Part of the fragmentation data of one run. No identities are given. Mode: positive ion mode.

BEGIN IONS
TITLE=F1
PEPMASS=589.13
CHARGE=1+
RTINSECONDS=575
423.007 999
570.380 742
482.766 605
571.291 434
426.336 371
507.177 256
580.096 225
498.368 218
531.554 160
579.216 151
542.450 121
417.313 120
572.229 115
552.393 109
345.082 109
456.069 108
360.141 105
543.193 99
457.077 88
473.005 87
442.289 83
438.095 82
441.228 82
529.070 75
507.825 73
336.074 72
361.188 72
528.112 67
425.324 66
551.095 64
545.144 60
544.241 60
553.245 58
513.214 56
341.214 56
476.281 56
END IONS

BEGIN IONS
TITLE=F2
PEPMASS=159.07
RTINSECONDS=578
98.920 999
116.857 447
56.901 178
102.853 107
END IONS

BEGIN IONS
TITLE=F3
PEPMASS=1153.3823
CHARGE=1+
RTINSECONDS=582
992.309 999
911.083 609
830.231 493
1073.334 470
1135.408 355
668.329 302
425.145 270
1136.129 270
587.293 205
1078.227 203
1074.026 191
1033.790 187
578.553 168
907.842 162
506.350 161
1018.604 152
1118.680 151
1136.789 151
1023.407 146
983.113 121
1031.259 118
936.096 117
520.102 116
591.574 116
1124.239 107
949.751 107
1072.438 106
911.798 102
993.206 100
844.335 90
893.451 87
653.105 86
743.741 85
778.620 83
605.464 78
917.404 77
END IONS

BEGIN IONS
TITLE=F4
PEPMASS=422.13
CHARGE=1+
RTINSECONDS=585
404.141 999
386.152 268
412.494 268
338.161 261
403.151 248
321.100 204
413.301 172
376.177 149
405.115 125
377.178 124
317.102 105
368.182 95
378.112 82
349.264 81
375.199 79
362.051 66
240.160 64
308.202 62
260.086 61
361.287 51
350.202 49
294.131 48
305.114 45
400.143 43
347.156 42
259.032 42
293.128 41
322.222 39
291.109 38
241.123 36
256.161 35
389.117 35
295.133 33
147.000 33
307.138 33
309.212 32
END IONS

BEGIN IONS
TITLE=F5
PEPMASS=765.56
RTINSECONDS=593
747.188 999
748.318 374
721.449 357
733.367 189
593.090 166
547.241 121
603.143 115
635.255 113
720.726 111
690.889 109
652.367 100
756.108 97
735.245 96
605.341 94
595.133 92
644.918 86
728.991 77
704.629 73
650.306 70
637.370 63
591.609 62
660.626 61
685.166 59
750.448 58
509.040 57
727.610 55
544.411 54
677.542 53
423.073 51
609.310 50
619.227 49
647.425 49
521.256 48
549.218 48
705.570 47
741.260 45
END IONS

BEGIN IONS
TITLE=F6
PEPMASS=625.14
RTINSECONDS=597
607.211 999
564.368 642
606.232 447
565.202 307
608.170 259
581.227 248
504.942 219
535.122 175
534.199 174
580.203 173
592.185 167
542.942 160
616.551 160
504.043 155
546.928 151
445.171 141
594.499 141
511.290 133
615.212 128
565.948 127
407.232 122
464.263 120
593.213 119
507.423 116
444.359 116
515.368 115
550.147 110
508.329 106
579.172 104
526.217 102
494.193 99
589.305 96
495.293 96
510.302 95
527.341 94
588.430 93
END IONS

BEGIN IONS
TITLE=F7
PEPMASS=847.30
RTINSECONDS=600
828.374 999
829.281 479
765.476 166
816.361 148
802.102 141
684.270 140
756.694 135
803.049 130
786.921 127
604.401 124
734.223 119
810.344 113
717.260 108
603.282 103
789.496 100
670.884 100
727.244 96
811.329 94
830.375 90
801.279 90
815.554 81
462.215 81
759.302 75
701.511 75
775.453 72
705.891 71
618.350 66
732.396 64
699.333 63
798.177 63
619.181 58
586.316 58
731.453 58
565.249 56
584.199 53
817.466 53
END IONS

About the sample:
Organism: Aspergillus flavus + Ralstonia solanacearum
Mass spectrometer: LTQ FT
Study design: Interactions between the fungus Aspergillus flavus and two Ralstonia solanacearum strains, grown alone or side-by-side on medium, were profiled by mass spectrometry. The design compares co-cultures with monocultures and medium controls under two extraction solvents.
Run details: extract: acetonitrile:water; strain: GMI1000; treatment: co-culture side-by-side
Data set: Peanut Pathogen Interactions
